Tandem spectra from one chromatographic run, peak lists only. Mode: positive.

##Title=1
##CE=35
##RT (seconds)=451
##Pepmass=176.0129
134.9929;33%, 136.9828;7%, 147.9869;13%,
152.9311;7%, 157.8945;100%
$$$$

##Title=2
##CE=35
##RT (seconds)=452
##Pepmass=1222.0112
778.1707;5%, 867.2244;7%, 878.1401;22%,
890.2045;6%, 969.9905;5%, 978.1576;21%,
979.2246;5%, 990.1725;54%, 1090.2316;100%
$$$$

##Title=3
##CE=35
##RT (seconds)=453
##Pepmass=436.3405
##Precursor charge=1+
391.0221;100%
$$$$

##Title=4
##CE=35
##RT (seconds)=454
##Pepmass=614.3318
281.0145;10%, 374.7888;21%, 380.2418;19%,
521.0667;67%, 526.8016;17%, 532.8084;35%,
539.3414;28%, 554.0522;19%, 554.7050;11%,
558.2521;100%, 569.6666;16%, 572.9046;10%,
577.8173;21%, 590.0949;33%, 593.8182;24%,
595.6226;82%, 596.7148;57%, 608.9786;31%
$$$$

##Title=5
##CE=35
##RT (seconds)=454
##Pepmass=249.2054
114.8823;27%, 117.0295;17%, 172.9588;100%,
174.8506;5%, 193.0286;4%, 203.1023;12%,
207.9818;7%, 221.0245;7%, 230.9251;19%
$$$$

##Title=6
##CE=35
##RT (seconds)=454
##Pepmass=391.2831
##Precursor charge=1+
149.0322;100%, 150.1114;26%, 166.9049;8%,
167.9498;6%, 261.1044;8%, 278.9783;12%,
280.1034;18%, 345.9911;6%, 350.9031;6%,
361.7661;7%, 364.1634;6%, 366.9039;4%,
368.9114;5%, 371.7281;20%, 374.0066;12%
$$$$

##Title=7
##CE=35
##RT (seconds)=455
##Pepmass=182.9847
141.8802;100%
$$$$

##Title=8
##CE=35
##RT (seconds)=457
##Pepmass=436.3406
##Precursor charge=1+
148.9404;6%, 391.1146;100%
$$$$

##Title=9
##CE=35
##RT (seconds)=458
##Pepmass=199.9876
158.9462;100%
$$$$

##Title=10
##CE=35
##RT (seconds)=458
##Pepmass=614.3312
209.0131;57%, 264.7506;29%, 313.9113;73%,
337.3264;20%, 469.8682;35%, 484.2687;15%,
509.8620;100%, 526.9765;71%, 539.8615;22%,
541.0058;14%, 552.2755;39%, 572.9967;28%,
578.2134;28%, 578.9952;51%, 585.4551;12%,
590.1440;37%, 595.9678;22%, 606.0157;96%
$$$$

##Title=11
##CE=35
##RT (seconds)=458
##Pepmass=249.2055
100.8512;10%, 114.9534;27%, 116.9235;12%,
172.9387;100%, 175.0824;7%, 193.0147;4%,
201.2110;4%, 203.1944;14%, 208.0202;6%,
221.1038;15%, 231.1519;18%
$$$$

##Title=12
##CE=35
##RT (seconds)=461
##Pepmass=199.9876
158.8743;100%
$$$$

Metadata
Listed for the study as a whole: Petroselinum crispum, blank sample
Acquired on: LTQ-FT (Thermo Fisher Scientific)
Sample: tissue: root; treatment: cultivation shelf grown, 15N labeled; organism: Petroselinum crispum; cultivar: Paramount
Title: LC-MS analysis of parsley
